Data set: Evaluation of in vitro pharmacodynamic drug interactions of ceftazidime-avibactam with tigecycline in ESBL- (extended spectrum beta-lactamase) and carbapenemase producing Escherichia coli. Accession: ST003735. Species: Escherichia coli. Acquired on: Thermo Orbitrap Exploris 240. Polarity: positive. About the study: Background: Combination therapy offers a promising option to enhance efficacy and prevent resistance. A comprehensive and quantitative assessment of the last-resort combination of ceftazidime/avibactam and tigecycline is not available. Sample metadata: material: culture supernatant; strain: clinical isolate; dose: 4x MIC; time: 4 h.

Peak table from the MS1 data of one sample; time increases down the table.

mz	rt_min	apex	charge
60.044	0.04	7.9e5	-
74.060	0.06	5.9e5	-
131.118	0.09	6.6e5	-
86.096	0.10	3.5e6	-
147.113	0.10	8.1e5	-
118.086	0.12	2.6e6	-
90.055	0.13	1.9e6	-
133.032	0.15	6.0e5	-
132.102	0.20	5.8e6	-
72.081	0.20	2.0e6	-
120.065	0.20	1.9e6	-
90.055	0.20	1.9e6	-
74.060	0.21	6.8e5	-
60.044	0.24	8.4e5	-
131.118	0.24	6.2e5	-
90.055	0.26	1.9e6	-
120.065	0.26	1.9e6	-
133.032	0.26	6.2e5	-
132.102	0.27	5.6e6	-
118.086	0.29	2.6e6	-
72.081	0.29	2.0e6	-
86.096	0.35	3.3e6	-
86.096	0.41	3.4e6	-
90.055	0.43	2.0e6	-
72.081	0.43	2.0e6	-
100.076	0.43	5.8e5	-
74.060	0.43	5.6e5	-
166.086	0.46	4.4e6	-
132.065	0.46	1.9e6	-
90.055	0.50	2.0e6	-
132.065	0.53	1.8e6	-
86.096	0.61	3.6e6	-
60.044	0.61	8.5e5	-
118.086	0.63	2.5e6	-
132.065	0.63	2.0e6	-
166.086	0.66	4.4e6	-
60.044	0.66	8.7e5	-
708.511	0.69	1.9e6	1
654.331	0.70	4.4e6	1
637.305	0.70	2.6e6	1
530.347	0.70	8.6e5	1
685.435	0.70	8.5e5	1
778.516	0.70	6.8e5	1
485.290	0.72	5.9e6	1
502.316	0.72	3.5e6	1
556.441	0.72	1.5e6	1
228.196	0.72	1.3e6	1
406.243	0.72	1.3e6	1
600.468	0.72	1.3e6	1
482.405	0.72	1.2e6	1
438.379	0.72	9.9e5	1
614.483	0.72	9.7e5	1
644.494	0.72	9.5e5	1
570.457	0.72	9.4e5	1
226.180	0.72	8.4e5	-
422.254	0.72	6.6e5	-
363.310	0.72	6.4e5	-
405.227	0.72	6.3e5	-
418.243	0.72	6.3e5	-
758.221	0.72	6.1e5	1
507.271	0.72	6.1e5	-
702.535	0.72	5.8e5	-
732.546	0.72	5.7e5	1
73.717	0.72	5.5e5	-
506.296	0.72	5.2e5	-
496.421	0.72	5.2e5	1
523.245	0.72	5.1e5	-
540.447	0.72	5.0e5	1
680.479	0.73	6.0e6	1
338.342	0.73	4.0e6	1
512.415	0.73	1.8e6	1
468.389	0.73	1.8e6	1
424.363	0.73	1.5e6	1
504.323	0.73	1.2e6	1
526.431	0.73	1.1e6	1
318.240	0.73	1.1e6	-
688.520	0.73	7.1e5	1
475.297	0.73	6.5e5	-
380.337	0.73	6.4e5	-
658.509	0.73	6.0e5	1
269.138	0.73	5.5e5	-
536.165	0.75	3.2e6	1
432.238	0.75	1.7e6	-
279.232	0.75	7.2e5	1
280.263	0.76	3.7e6	1
268.227	0.76	3.1e6	1
334.235	0.76	1.0e6	1
336.251	0.76	1.0e6	1
263.237	0.76	5.1e5	-
294.243	0.78	4.7e6	1
387.193	0.78	4.1e6	1
298.274	0.78	2.8e6	1
312.253	0.78	2.2e6	1
292.227	0.78	2.0e6	1
310.238	0.78	1.7e6	1
313.248	0.78	1.6e6	1
314.269	0.78	1.4e6	1
316.284	0.78	1.3e6	-
252.232	0.78	1.2e6	1
322.158	0.78	8.2e5	-
338.266	0.78	7.2e5	-
472.302	0.78	6.9e5	-
277.216	0.78	6.1e5	-
366.225	0.78	5.0e5	-
299.233	0.79	2.6e6	1
333.217	0.79	1.9e6	1
270.315	0.79	1.4e6	1
347.233	0.79	1.4e6	1
298.347	0.79	1.2e6	1
328.248	0.79	7.6e5	-
270.243	0.79	7.6e5	-
172.133	0.79	6.2e5	-
384.286	0.79	5.7e5	-
418.270	0.79	5.0e5	-
327.191	0.81	1.8e6	-
278.248	0.81	1.4e6	1
341.207	0.81	1.2e6	-
344.243	0.81	9.1e5	-
200.164	0.81	9.0e5	-
380.254	0.81	8.6e5	-
308.222	0.81	6.6e5	-
242.284	0.81	6.3e5	-
309.227	0.81	5.7e5	-
362.205	0.81	5.2e5	-
356.254	0.83	6.0e6	-
305.186	0.83	3.8e6	-
368.254	0.83	2.9e6	-
453.307	0.83	2.5e6	-
354.239	0.83	2.3e6	1
365.186	0.83	2.0e6	-
325.176	0.83	1.9e6	-
331.201	0.83	1.9e6	-
315.228	0.83	1.8e6	-
181.133	0.83	1.4e6	-
402.239	0.83	1.1e6	-
398.228	0.83	1.0e6	-
352.223	0.83	9.1e5	-
315.191	0.83	6.7e5	-
301.176	0.83	5.1e5	-
271.202	0.84	6.4e6	-
213.160	0.84	5.1e6	1
489.307	0.84	4.5e6	-
392.254	0.84	4.1e6	-
552.339	0.84	2.9e6	-
505.302	0.84	2.4e6	-
158.117	0.84	2.1e6	-
261.160	0.84	1.9e6	-
287.196	0.84	1.0e6	-
425.276	0.84	1.0e6	-
301.212	0.84	9.5e5	-
460.264	0.84	8.5e5	-
386.229	0.84	7.2e5	-
228.417	0.84	6.9e5	-
359.181	0.84	6.7e5	-
381.215	0.84	5.5e5	-
257.186	0.86	3.9e6	-
229.100	0.86	2.5e6	-
288.290	0.86	1.9e6	-
423.260	0.86	1.3e6	-
324.192	0.86	1.3e6	-
498.303	0.86	1.3e6	-
553.801	0.86	1.1e6	-
582.324	0.86	7.9e5	-
417.217	0.86	5.4e5	-
369.165	0.87	1.6e6	-
429.271	0.87	1.2e6	1
489.237	0.87	1.0e6	-
612.335	0.87	8.0e5	-
511.287	0.87	8.0e5	-
553.333	0.87	8.0e5	-
561.798	0.87	5.3e5	-
376.255	0.89	1.0e6	-
303.214	0.90	1.3e6	-
527.282	0.90	9.7e5	1
586.286	0.90	8.2e5	-
571.417	0.92	5.7e5	-
403.150	0.92	5.5e5	-
173.128	0.92	5.2e5	-
415.255	0.93	3.6e6	1
191.154	0.93	3.1e6	1
497.271	0.93	3.0e6	1
463.289	0.93	2.9e6	1
227.139	0.93	2.6e6	1
338.205	0.93	2.3e6	1
270.192	0.93	2.1e6	-
411.260	0.93	2.0e6	1
374.228	0.93	1.7e6	1
479.263	0.93	1.5e6	1
371.229	0.93	1.4e6	-
354.179	0.93	1.2e6	-
364.184	0.93	1.2e6	-
440.250	0.93	1.1e6	1
291.170	0.93	1.0e6	-
261.127	0.93	8.3e5	-
519.254	0.93	6.8e5	-
433.242	0.93	6.6e5	-
179.154	0.93	6.0e5	-
243.149	0.93	5.8e5	-
333.221	0.93	5.6e5	-
657.417	0.93	5.0e5	-
